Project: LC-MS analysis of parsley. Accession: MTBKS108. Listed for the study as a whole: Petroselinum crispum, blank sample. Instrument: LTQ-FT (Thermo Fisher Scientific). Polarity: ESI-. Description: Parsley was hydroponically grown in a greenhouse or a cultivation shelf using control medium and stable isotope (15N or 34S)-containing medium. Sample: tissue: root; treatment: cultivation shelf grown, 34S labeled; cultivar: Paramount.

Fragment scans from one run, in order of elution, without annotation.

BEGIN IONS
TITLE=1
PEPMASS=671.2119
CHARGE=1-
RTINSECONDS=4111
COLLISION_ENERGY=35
290.854 92
377.213 36
445.939 61
501.136 54
507.380 40
579.116 65
624.919 54
627.498 34
635.518 88
653.132 100
END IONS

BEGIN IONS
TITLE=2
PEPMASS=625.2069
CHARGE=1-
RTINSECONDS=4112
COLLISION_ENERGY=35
282.118 6
341.112 25
342.255 5
367.145 16
368.221 3
429.235 4
461.203 100
462.169 26
505.160 17
506.102 5
END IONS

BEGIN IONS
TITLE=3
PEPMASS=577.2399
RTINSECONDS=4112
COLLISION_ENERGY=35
302.361 37
316.251 15
361.232 100
376.301 12
388.237 16
459.205 13
515.179 15
517.113 35
533.145 23
560.201 14
END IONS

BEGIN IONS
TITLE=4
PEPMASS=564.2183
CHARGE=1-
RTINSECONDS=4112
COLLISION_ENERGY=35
269.062 83
270.149 100
306.068 12
307.956 11
312.295 10
409.199 10
432.281 30
520.229 14
528.165 21
546.178 31
END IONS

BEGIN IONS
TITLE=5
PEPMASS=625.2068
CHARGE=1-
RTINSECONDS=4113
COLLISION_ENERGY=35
281.118 3
282.163 8
297.254 1
341.180 22
353.187 3
367.182 14
380.332 2
429.264 4
461.165 100
505.176 13
END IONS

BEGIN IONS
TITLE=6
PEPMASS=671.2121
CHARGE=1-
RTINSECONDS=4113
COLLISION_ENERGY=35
268.841 21
315.161 22
489.110 20
575.384 47
625.301 17
627.330 24
635.365 38
641.253 100
643.394 21
653.417 22
END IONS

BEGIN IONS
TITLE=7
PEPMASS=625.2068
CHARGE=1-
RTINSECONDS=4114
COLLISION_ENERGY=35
282.115 7
341.088 20
342.107 4
353.215 3
367.153 12
429.226 4
461.268 100
462.305 27
505.082 18
506.087 3
END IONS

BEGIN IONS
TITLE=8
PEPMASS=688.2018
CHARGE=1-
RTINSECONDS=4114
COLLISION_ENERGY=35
522.210 4
540.914 2
614.283 3
620.498 2
625.301 100
641.865 5
651.620 6
657.673 2
669.383 4
670.417 4
END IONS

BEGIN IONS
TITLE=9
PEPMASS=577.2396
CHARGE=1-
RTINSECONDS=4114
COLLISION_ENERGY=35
302.317 39
358.137 21
361.313 100
376.232 15
388.242 14
459.310 14
471.375 13
515.343 15
517.119 39
533.275 35
END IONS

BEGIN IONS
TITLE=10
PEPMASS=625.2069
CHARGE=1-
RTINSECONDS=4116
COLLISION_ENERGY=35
281.114 4
282.159 8
297.049 2
341.099 16
353.222 2
367.222 8
380.263 2
429.180 4
461.209 100
505.118 13
END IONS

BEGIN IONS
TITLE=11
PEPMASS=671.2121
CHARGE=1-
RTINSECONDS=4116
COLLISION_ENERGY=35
442.833 39
519.093 30
533.396 31
575.665 39
581.420 35
584.045 49
625.268 63
640.601 58
641.419 100
653.392 38
END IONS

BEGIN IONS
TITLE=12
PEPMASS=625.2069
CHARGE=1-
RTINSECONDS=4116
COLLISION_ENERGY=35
282.113 7
297.015 3
341.127 21
342.201 3
367.206 8
429.283 4
461.233 100
462.232 24
505.105 13
506.256 3
END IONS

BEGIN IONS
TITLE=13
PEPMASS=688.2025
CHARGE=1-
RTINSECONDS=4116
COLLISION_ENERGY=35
432.131 3
483.413 3
518.246 2
625.249 100
641.966 20
643.408 2
644.595 3
652.197 2
670.156 7
670.848 3
END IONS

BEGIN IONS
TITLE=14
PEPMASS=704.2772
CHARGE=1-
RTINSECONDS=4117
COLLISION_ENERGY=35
325.215 8
341.252 15
359.231 100
366.244 3
446.203 12
573.300 6
599.461 2
616.253 2
617.406 65
660.425 3
END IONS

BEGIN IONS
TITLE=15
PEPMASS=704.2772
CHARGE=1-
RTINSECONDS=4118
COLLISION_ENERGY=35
325.148 6
339.167 2
341.232 13
359.149 100
366.145 2
446.303 19
573.337 7
617.264 74
660.421 2
686.171 2
END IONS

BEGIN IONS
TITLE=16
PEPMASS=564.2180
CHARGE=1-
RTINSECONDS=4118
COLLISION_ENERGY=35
269.190 73
270.147 100
414.151 9
431.245 8
432.204 41
444.005 7
484.230 10
510.208 7
520.210 14
546.213 36
END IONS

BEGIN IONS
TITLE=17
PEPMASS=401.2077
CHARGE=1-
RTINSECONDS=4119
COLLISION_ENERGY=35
165.205 3
203.218 4
229.069 2
232.078 2
255.204 2
272.262 3
274.270 8
314.272 7
339.371 2
357.306 100
END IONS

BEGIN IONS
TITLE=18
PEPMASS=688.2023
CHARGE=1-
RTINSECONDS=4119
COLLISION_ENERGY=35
308.111 5
348.998 3
548.795 5
625.393 100
628.416 4
642.047 11
652.395 6
665.465 13
669.223 6
670.561 7
END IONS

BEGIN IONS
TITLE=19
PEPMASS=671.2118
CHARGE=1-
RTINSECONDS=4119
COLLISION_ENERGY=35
232.215 19
307.913 24
506.542 25
527.292 18
549.331 25
625.600 28
628.460 48
640.230 24
649.983 100
654.398 20
END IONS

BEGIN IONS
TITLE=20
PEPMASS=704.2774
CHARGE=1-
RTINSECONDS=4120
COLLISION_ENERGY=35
325.219 9
341.210 16
359.163 100
366.240 3
446.174 14
573.383 8
599.375 3
616.664 6
617.413 62
660.306 3
END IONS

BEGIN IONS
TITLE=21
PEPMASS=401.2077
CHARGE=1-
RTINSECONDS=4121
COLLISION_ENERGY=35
165.174 3
189.187 2
203.198 4
254.194 2
255.291 3
272.242 2
274.271 8
286.260 3
314.342 6
357.313 100
END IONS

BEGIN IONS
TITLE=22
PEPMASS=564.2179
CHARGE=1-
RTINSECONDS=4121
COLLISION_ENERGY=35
269.151 100
270.085 100
312.198 13
432.297 33
438.220 11
484.124 11
510.544 14
520.322 35
528.352 9
546.342 13
END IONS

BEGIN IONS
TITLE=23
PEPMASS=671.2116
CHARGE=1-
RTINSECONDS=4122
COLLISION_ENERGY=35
308.038 100
341.095 33
431.120 40
575.548 55
591.242 45
598.168 38
621.285 33
625.705 83
626.349 38
634.391 55
END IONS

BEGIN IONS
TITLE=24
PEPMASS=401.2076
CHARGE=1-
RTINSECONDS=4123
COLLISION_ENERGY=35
165.167 3
189.156 3
203.119 3
229.160 2
232.207 2
255.133 3
272.250 2
274.277 6
314.350 4
357.296 100
END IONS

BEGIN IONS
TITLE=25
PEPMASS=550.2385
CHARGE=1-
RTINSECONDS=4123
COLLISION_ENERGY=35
178.838 2
210.046 2
219.903 3
254.148 6
272.161 7
290.258 4
308.169 100
454.292 2
528.070 1
532.269 3
END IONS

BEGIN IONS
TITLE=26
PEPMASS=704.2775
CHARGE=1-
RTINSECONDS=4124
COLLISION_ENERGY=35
325.242 9
341.241 15
359.144 100
360.142 18
366.280 4
446.216 20
573.383 5
617.292 50
618.426 29
660.447 5
END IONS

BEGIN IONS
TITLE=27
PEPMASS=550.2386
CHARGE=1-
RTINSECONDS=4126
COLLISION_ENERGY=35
179.103 2
210.123 1
254.123 6
272.098 4
290.171 6
308.077 100
454.175 1
END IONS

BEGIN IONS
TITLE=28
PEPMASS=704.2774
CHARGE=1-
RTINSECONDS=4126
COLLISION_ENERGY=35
325.166 8
341.268 11
359.134 100
360.117 19
366.361 5
446.161 20
447.233 5
617.315 59
618.410 25
660.272 4
END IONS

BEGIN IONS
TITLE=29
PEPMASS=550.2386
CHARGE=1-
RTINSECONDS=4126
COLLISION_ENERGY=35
178.924 4
193.144 3
254.058 6
255.183 8
272.106 7
289.958 4
291.088 5
308.091 100
309.122 71
533.194 5
END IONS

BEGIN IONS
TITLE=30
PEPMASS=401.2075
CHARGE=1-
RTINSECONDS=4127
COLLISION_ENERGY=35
188.979 3
233.226 2
255.155 3
274.190 3
275.196 6
315.369 6
340.291 5
358.312 100
359.354 2
384.402 3
END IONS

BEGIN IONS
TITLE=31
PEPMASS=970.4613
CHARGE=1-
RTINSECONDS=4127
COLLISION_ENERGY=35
308.250 24
566.401 33
567.327 100
685.731 21
695.112 37
698.674 29
781.690 18
841.496 31
907.211 51
954.502 26
END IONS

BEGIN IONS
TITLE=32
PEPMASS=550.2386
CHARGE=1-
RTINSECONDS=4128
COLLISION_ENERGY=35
179.059 2
210.168 2
254.162 6
272.193 6
290.165 4
308.130 100
END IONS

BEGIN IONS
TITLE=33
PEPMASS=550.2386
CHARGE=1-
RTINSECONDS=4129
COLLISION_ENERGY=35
179.061 4
254.156 8
255.191 4
272.094 5
273.077 4
290.204 4
291.137 5
308.118 100
309.200 66
533.221 3
END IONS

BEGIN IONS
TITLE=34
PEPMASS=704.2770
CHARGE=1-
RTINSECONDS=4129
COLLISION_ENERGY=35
325.056 17
341.144 22
359.180 100
360.230 36
446.119 16
447.231 12
573.390 7
617.326 41
618.328 48
661.441 7
END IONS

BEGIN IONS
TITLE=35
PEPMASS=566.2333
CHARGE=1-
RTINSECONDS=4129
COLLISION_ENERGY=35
217.077 10
235.065 15
306.071 17
308.135 100
469.211 29
470.368 17
520.298 19
522.643 10
547.453 9
548.424 29
END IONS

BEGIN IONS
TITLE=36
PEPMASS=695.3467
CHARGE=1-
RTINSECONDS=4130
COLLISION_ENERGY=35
397.248 8
549.323 8
595.057 24
649.358 100
651.400 20
657.177 24
659.321 8
663.681 7
671.520 10
677.235 18
END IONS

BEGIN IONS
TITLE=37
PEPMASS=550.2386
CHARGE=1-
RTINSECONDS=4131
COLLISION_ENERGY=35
179.068 3
179.945 1
254.074 5
255.043 4
272.084 8
273.119 3
290.087 5
291.167 3
308.080 100
309.089 55
END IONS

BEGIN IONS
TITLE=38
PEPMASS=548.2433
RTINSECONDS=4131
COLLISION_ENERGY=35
178.946 5
254.220 10
272.209 8
306.113 100
415.927 4
453.139 11
503.830 4
504.896 7
521.526 6
530.232 6
END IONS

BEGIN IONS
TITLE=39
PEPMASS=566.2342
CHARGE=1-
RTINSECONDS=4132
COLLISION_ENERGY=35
290.141 28
308.193 100
469.668 22
505.302 24
510.269 12
520.399 17
521.946 17
530.211 24
544.810 15
558.202 13
END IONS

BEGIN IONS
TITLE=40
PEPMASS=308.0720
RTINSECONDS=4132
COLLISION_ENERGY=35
128.043 12
143.030 11
161.956 10
179.041 18
185.077 2
210.168 5
233.204 2
254.070 88
272.196 100
290.095 71
END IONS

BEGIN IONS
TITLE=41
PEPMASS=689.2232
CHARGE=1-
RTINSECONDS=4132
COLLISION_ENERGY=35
521.357 28
537.646 29
602.840 33
605.162 28
624.901 42
625.711 43
642.778 37
643.390 100
657.152 38
671.502 67
END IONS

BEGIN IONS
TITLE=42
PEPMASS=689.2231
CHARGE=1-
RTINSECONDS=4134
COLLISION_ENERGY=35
228.907 35
313.081 52
349.175 55
386.370 38
397.333 35
459.144 51
580.879 42
583.583 58
601.366 39
642.588 100
END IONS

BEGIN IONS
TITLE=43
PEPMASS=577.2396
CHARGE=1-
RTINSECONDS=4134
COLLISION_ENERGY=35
302.271 100
303.269 71
472.257 41
474.303 56
515.339 38
516.227 50
517.654 58
518.359 88
533.135 65
534.264 76
END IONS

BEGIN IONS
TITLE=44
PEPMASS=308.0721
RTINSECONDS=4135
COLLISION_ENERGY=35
127.958 8
143.023 8
162.042 11
179.089 17
210.220 5
215.057 3
254.099 85
263.713 3
272.181 100
290.039 62
END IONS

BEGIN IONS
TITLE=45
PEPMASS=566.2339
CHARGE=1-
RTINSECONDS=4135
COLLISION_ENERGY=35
254.226 18
270.977 19
272.231 21
308.063 100
382.278 15
469.355 19
470.429 65
480.158 13
520.687 17
548.211 24
END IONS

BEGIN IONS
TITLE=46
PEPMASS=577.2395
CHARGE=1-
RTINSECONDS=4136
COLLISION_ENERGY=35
302.221 100
316.226 39
376.307 32
385.370 29
388.263 28
406.265 28
515.203 33
517.145 69
533.237 50
560.202 29
END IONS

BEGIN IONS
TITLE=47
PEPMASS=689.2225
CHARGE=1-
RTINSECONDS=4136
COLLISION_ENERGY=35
237.201 24
356.997 25
448.162 30
599.209 27
601.474 27
616.531 35
627.394 27
643.166 29
644.893 42
670.960 100
END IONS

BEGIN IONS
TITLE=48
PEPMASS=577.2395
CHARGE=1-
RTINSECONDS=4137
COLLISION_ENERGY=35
302.207 100
303.305 79
317.350 29
389.288 34
406.318 32
407.370 30
516.254 52
518.326 72
533.132 37
534.204 99
END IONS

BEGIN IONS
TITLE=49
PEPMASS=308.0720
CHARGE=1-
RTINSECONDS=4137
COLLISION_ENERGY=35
127.867 11
142.884 8
161.980 10
179.106 17
210.159 6
214.884 2
254.082 81
264.112 2
272.177 100
290.054 71
END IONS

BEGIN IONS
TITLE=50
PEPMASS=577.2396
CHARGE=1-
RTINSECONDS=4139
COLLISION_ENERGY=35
302.309 100
316.341 39
376.224 27
388.245 30
406.299 31
471.431 28
515.176 29
517.142 86
533.277 43
560.208 34
END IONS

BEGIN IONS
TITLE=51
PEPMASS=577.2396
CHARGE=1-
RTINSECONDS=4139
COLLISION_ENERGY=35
302.171 75
303.345 63
317.306 26
377.166 26
386.371 30
388.335 25
389.304 29
472.414 27
518.212 100
534.241 50
END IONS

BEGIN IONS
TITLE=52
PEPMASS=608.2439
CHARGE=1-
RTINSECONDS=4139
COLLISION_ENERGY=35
308.126 100
317.169 12
350.167 23
489.330 9
528.221 10
546.069 8
548.356 17
564.452 46
589.367 16
590.658 20
END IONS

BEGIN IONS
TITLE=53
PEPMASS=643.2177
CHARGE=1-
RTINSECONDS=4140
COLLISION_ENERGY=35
233.085 16
327.144 26
340.976 42
371.077 29
403.201 17
461.231 86
491.216 51
523.007 100
547.418 14
625.441 12
END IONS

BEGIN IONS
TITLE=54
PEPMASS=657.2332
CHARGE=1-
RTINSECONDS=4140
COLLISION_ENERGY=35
233.048 8
251.265 3
353.247 4
371.179 25
461.368 8
491.300 100
493.299 3
505.275 12
519.206 9
625.403 4
END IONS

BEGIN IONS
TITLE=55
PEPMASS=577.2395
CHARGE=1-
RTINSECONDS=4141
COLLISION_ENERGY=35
302.224 100
316.285 30
376.218 29
385.311 28
388.349 33
406.394 27
515.230 33
517.132 97
533.294 42
560.362 27
END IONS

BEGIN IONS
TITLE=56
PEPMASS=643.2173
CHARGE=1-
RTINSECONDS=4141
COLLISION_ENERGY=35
233.010 29
257.049 13
327.188 37
340.942 52
461.121 37
491.250 34
523.133 100
612.525 12
624.397 10
625.382 18
END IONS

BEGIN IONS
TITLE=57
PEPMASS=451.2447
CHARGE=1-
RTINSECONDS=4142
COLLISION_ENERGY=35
193.105 1
259.137 1
345.336 20
355.252 2
357.381 2
373.295 23
401.796 2
405.140 100
407.271 3
432.985 2
END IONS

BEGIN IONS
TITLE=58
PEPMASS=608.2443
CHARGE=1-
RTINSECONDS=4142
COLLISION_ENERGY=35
272.053 34
290.134 23
308.203 100
350.237 10
367.433 9
512.233 13
548.486 10
563.558 17
564.488 46
590.415 30
END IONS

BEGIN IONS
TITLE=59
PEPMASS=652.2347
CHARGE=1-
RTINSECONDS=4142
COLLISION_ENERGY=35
296.193 14
314.217 3
332.295 4
350.135 100
410.351 5
605.850 6
607.239 9
608.255 47
618.259 2
630.419 4
END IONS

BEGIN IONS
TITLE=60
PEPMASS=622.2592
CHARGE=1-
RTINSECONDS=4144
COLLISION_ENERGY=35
196.991 13
233.279 6
344.299 14
362.114 48
380.256 100
457.250 13
493.263 10
575.687 10
578.363 36
604.226 24
END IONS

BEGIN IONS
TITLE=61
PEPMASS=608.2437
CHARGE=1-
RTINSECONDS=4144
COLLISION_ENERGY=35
272.282 10
296.137 14
308.241 100
350.253 45
512.474 9
527.788 9
528.512 11
560.568 18
564.299 65
590.453 43
END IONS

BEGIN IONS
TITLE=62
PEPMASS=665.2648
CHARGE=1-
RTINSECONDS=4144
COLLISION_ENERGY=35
308.052 8
334.107 13
351.076 12
386.839 16
387.923 12
405.229 100
423.173 26
519.573 20
621.318 9
647.172 84
END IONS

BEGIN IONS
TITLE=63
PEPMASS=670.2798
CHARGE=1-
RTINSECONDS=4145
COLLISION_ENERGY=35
254.147 26
272.158 26
491.320 14
492.342 13
536.091 6
574.438 7
610.311 14
620.276 15
638.356 100
652.284 39
END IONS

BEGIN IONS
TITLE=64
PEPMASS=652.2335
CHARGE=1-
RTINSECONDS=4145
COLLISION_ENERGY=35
295.994 7
314.185 7
332.173 5
350.238 100
394.128 5
605.662 5
608.332 34
609.791 3
629.479 4
633.950 13
END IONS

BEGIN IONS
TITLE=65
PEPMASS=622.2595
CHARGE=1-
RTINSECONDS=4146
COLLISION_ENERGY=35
197.067 6
233.090 10
295.208 12
326.120 9
344.191 7
362.162 25
380.145 100
578.444 47
586.473 7
604.325 6
END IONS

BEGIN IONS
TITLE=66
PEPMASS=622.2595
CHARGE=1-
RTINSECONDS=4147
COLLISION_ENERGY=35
196.979 9
233.009 11
296.144 8
326.182 14
362.155 30
380.160 100
381.175 33
493.426 10
578.416 13
579.402 30
END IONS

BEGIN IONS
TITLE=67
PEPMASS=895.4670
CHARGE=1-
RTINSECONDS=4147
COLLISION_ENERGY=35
523.458 18
551.563 1
595.421 27
699.129 1
701.635 100
745.421 5
851.416 2
END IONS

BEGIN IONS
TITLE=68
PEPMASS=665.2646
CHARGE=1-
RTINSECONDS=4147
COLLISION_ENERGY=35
210.045 5
334.013 5
351.314 13
387.196 6
388.090 10
405.173 96
423.255 18
602.469 8
619.154 11
647.275 100
END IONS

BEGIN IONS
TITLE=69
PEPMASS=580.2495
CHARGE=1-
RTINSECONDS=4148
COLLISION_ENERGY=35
302.082 41
320.248 56
338.085 100
484.241 25
520.272 24
533.687 22
536.428 88
544.613 22
562.206 50
565.358 18
END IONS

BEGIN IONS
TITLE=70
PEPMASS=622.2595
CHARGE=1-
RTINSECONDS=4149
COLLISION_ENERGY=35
197.077 7
233.145 10
295.227 8
326.170 9
362.120 22
380.211 100
493.373 6
577.831 5
578.440 40
586.379 5
END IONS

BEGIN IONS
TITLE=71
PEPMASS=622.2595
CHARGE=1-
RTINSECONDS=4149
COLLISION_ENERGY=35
197.044 8
233.095 16
326.127 13
344.233 8
362.119 28
380.175 100
381.256 25
494.419 8
578.319 31
579.394 28
END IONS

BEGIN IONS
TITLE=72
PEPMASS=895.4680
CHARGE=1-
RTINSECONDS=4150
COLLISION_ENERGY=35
523.575 19
551.457 1
595.314 23
701.521 100
745.425 7
851.641 1
END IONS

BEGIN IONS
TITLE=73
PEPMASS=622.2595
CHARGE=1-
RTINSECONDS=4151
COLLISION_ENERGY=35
197.037 11
233.077 8
295.240 9
326.167 16
362.182 28
380.146 100
381.156 22
493.275 8
578.364 38
579.400 14
END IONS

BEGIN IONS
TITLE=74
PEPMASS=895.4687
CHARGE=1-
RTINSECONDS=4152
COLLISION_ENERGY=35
523.515 20
595.350 24
701.519 100
745.409 8
851.535 1
END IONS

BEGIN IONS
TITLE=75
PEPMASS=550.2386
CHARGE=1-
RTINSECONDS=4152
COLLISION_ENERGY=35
162.026 2
170.991 2
219.907 1
254.106 8
272.174 6
290.134 5
308.105 100
370.703 2
454.216 4
532.156 2
END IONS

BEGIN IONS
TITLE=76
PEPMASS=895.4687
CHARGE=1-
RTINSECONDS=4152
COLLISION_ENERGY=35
523.422 14
524.607 12
552.762 1
595.333 24
596.431 19
701.562 75
702.620 100
745.321 8
746.457 9
852.515 2
END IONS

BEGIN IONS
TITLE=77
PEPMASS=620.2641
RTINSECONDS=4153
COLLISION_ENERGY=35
293.179 11
331.276 11
359.896 10
378.152 100
476.289 20
491.394 25
530.522 14
575.599 29
576.593 23
605.184 18
END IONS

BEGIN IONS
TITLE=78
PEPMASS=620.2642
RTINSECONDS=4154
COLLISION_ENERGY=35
178.877 10
198.065 17
248.888 12
378.281 100
429.391 11
455.536 16
560.318 12
576.494 29
584.264 16
602.607 21
END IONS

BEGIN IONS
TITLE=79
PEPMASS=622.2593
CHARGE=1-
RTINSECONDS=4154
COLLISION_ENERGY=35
233.091 15
295.356 12
362.199 34
363.214 17
380.221 100
381.133 95
382.268 20
579.313 68
579.992 12
580.643 13
END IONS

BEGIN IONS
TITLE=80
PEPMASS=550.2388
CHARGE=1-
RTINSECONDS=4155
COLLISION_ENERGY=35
219.976 5
253.995 11
290.174 11
306.018 4
308.109 100
384.168 4
421.179 4
454.221 7
514.218 10
532.415 4
END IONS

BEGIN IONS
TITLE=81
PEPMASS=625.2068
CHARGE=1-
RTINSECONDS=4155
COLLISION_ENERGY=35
339.198 19
341.138 88
367.214 87
380.215 7
381.268 9
382.269 7
459.245 51
461.245 100
505.179 66
580.393 8
END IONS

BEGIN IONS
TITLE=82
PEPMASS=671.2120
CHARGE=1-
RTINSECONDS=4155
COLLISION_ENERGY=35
330.372 24
429.288 95
563.543 26
579.299 27
638.461 100
639.335 32
651.666 25
652.507 28
653.415 35
654.267 33
END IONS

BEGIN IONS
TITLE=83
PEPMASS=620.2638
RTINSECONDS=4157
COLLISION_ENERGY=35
378.234 84
458.356 30
484.252 51
516.603 60
534.369 33
562.197 32
576.307 100
583.544 24
601.304 19
610.792 25
END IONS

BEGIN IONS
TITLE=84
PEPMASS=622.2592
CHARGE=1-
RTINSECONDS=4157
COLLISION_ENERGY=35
197.117 17
362.133 21
363.213 19
380.171 100
381.238 98
494.489 15
495.305 17
579.370 63
580.318 18
605.274 19
END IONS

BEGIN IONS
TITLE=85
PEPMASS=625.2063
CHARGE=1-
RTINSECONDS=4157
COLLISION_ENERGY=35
339.190 21
341.257 91
367.148 100
380.363 5
381.245 8
382.211 10
459.287 56
461.331 96
505.270 68
580.452 9
END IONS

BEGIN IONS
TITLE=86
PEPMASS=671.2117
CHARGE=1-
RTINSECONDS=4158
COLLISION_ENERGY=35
429.438 42
509.601 34
542.537 31
550.411 60
609.441 31
621.288 36
627.407 55
638.657 64
652.678 100
653.331 96
END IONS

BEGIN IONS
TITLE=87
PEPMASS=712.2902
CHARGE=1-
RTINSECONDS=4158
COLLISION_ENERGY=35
254.104 15
290.034 19
308.080 73
362.196 50
380.269 22
434.188 16
452.235 33
470.219 100
622.446 19
694.130 11
END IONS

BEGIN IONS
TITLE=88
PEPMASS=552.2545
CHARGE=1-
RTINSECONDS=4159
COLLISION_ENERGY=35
179.056 5
210.133 3
254.066 18
272.155 15
290.191 17
308.089 100
484.421 3
516.383 3
520.364 4
534.370 6
END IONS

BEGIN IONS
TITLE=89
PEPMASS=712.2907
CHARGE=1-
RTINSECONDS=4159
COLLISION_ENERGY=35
254.211 14
290.194 14
308.154 91
362.212 31
380.232 18
452.075 42
470.248 100
550.142 17
622.341 19
694.251 12
END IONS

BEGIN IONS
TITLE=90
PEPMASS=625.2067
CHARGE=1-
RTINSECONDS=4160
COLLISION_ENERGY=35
339.246 22
341.228 91
367.228 83
380.132 7
381.210 8
382.269 8
459.314 51
461.199 100
505.236 66
580.425 9
END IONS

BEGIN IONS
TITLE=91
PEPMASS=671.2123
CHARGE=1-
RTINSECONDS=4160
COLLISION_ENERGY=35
325.153 23
429.054 21
487.841 28
533.269 25
574.613 30
575.331 69
602.807 20
625.943 27
639.028 44
653.224 100
END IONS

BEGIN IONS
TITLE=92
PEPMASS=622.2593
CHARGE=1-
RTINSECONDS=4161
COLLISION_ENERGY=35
197.104 12
233.113 15
326.406 17
362.050 20
363.118 23
380.144 100
381.174 80
382.310 18
579.404 48
580.479 15
END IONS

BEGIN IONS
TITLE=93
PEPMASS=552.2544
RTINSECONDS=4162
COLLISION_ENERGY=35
178.964 8
210.012 4
254.135 21
272.181 16
290.030 17
308.161 100
516.287 1
520.507 2
534.314 5
END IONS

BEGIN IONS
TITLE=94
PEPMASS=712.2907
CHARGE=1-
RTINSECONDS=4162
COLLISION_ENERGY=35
253.998 13
290.076 17
308.111 74
362.116 27
380.260 18
452.273 38
470.290 100
550.146 19
622.329 20
694.295 11
END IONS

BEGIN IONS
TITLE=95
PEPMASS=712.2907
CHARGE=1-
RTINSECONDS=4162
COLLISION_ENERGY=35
290.112 18
308.110 85
309.262 24
362.092 46
363.185 23
452.165 58
453.198 21
470.211 100
471.242 43
622.258 19
END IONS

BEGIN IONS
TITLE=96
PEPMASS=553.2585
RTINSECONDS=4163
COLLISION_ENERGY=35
210.050 4
254.184 18
255.147 12
272.112 18
273.175 10
290.076 22
291.140 14
308.136 100
309.217 54
535.306 7
END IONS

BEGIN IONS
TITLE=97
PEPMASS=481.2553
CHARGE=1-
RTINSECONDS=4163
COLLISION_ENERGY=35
227.089 30
249.136 100
280.810 37
419.730 26
435.037 26
437.461 42
443.792 34
451.355 25
463.299 26
467.183 26
END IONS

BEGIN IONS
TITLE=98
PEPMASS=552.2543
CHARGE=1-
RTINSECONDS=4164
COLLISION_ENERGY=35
161.995 1
179.089 6
210.045 3
254.089 16
272.096 15
290.037 19
308.161 100
520.335 1
534.281 3
END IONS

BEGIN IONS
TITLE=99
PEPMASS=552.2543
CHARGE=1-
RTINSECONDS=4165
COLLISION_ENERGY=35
179.022 6
254.077 23
255.118 10
272.086 17
273.220 10
290.082 17
291.060 6
308.073 100
309.160 51
535.335 7
END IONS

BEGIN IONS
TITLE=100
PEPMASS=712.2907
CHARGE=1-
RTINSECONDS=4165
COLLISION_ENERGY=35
254.109 12
290.058 14
308.168 73
362.142 26
380.161 19
452.124 40
470.174 100
471.225 14
550.207 20
622.280 19
END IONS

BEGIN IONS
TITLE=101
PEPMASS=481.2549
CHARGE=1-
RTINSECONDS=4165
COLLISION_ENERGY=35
249.130 100
269.124 20
329.209 13
408.764 11
411.500 26
434.866 81
437.095 16
445.546 30
449.347 11
463.527 55
END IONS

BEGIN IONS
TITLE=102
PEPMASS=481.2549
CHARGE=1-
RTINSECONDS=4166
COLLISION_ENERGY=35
180.004 11
246.192 28
275.064 7
283.174 4
354.175 2
378.272 4
395.309 3
421.272 3
439.318 100
465.461 4
END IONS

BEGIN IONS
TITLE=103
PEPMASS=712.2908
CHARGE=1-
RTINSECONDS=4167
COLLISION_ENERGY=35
254.139 13
290.156 15
308.096 88
362.214 37
380.311 18
452.216 45
470.169 100
471.167 14
550.146 17
622.166 17
END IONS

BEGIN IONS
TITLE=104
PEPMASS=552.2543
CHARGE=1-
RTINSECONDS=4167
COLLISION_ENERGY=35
178.975 7
254.085 19
255.110 11
272.055 20
273.094 8
290.108 17
291.168 8
308.109 100
309.112 52
535.315 6
END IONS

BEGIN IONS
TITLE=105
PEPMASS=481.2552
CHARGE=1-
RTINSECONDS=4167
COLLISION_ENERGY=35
249.203 100
281.104 32
349.382 15
366.227 15
375.278 16
403.362 14
413.094 18
420.245 14
434.953 64
462.826 24
END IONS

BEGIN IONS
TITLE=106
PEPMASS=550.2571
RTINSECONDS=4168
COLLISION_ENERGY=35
210.167 6
240.060 4
254.191 23
272.234 29
288.130 19
306.192 100
308.172 39
454.227 19
514.233 10
532.176 9
END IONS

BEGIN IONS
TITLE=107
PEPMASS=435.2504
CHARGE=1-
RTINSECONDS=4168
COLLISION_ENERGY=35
249.060 100
280.979 25
286.019 33
329.307 30
357.355 42
389.212 89
391.310 63
393.134 31
403.193 46
416.967 68
END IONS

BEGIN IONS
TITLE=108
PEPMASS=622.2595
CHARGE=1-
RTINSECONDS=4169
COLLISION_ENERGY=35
233.027 8
295.209 10
326.198 13
344.142 8
362.214 12
380.116 100
493.032 7
575.567 10
578.391 25
586.217 10
END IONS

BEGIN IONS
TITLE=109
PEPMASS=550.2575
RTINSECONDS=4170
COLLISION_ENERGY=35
179.157 6
254.100 27
272.097 26
288.172 28
306.152 100
308.170 32
453.977 11
514.525 7
518.230 5
532.446 12
END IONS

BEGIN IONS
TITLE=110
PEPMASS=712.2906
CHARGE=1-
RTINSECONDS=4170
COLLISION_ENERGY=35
308.153 75
309.080 43
363.110 17
380.333 19
452.276 34
453.323 23
470.340 54
471.295 100
472.199 21
551.349 20
END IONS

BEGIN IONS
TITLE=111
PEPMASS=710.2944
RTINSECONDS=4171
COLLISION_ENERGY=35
254.036 10
288.021 14
306.122 52
360.227 24
378.196 11
450.140 16
468.193 100
548.273 16
666.570 10
692.338 15
END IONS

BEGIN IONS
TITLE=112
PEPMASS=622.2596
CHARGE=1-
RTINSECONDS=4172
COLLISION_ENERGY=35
178.981 8
233.100 8
295.083 19
326.304 14
344.001 11
362.194 21
380.089 100
575.586 7
578.384 65
608.045 8
END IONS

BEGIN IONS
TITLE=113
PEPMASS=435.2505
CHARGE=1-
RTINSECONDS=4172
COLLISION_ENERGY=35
249.057 100
321.109 18
371.287 28
389.221 43
391.353 29
400.221 28
402.777 23
403.443 20
407.312 24
417.222 54
END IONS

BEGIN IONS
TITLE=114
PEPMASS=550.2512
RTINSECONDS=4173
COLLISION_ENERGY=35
179.117 10
219.802 6
254.129 25
272.154 24
288.188 10
306.123 100
307.677 7
308.300 28
454.284 13
532.201 8
END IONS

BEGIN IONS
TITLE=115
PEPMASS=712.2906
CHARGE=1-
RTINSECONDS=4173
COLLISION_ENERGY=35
308.226 85
309.067 54
310.244 37
452.244 30
453.180 43
470.195 68
471.257 100
472.226 43
550.770 30
670.228 26
END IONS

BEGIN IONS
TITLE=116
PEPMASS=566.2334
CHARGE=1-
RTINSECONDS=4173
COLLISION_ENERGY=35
201.060 12
272.111 30
308.130 100
324.114 20
353.386 15
470.560 16
522.527 48
530.090 23
547.592 19
548.527 33
END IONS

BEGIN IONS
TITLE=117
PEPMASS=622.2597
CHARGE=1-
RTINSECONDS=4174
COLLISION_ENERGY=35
314.333 7
362.211 34
380.284 100
499.067 6
575.292 8
576.270 7
577.413 11
578.421 28
604.296 9
605.362 15
END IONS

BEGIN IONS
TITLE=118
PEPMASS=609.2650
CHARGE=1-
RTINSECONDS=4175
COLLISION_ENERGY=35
347.240 12
473.180 27
487.314 29
491.163 16
505.343 44
517.297 25
533.388 20
564.831 10
565.504 12
577.210 100
END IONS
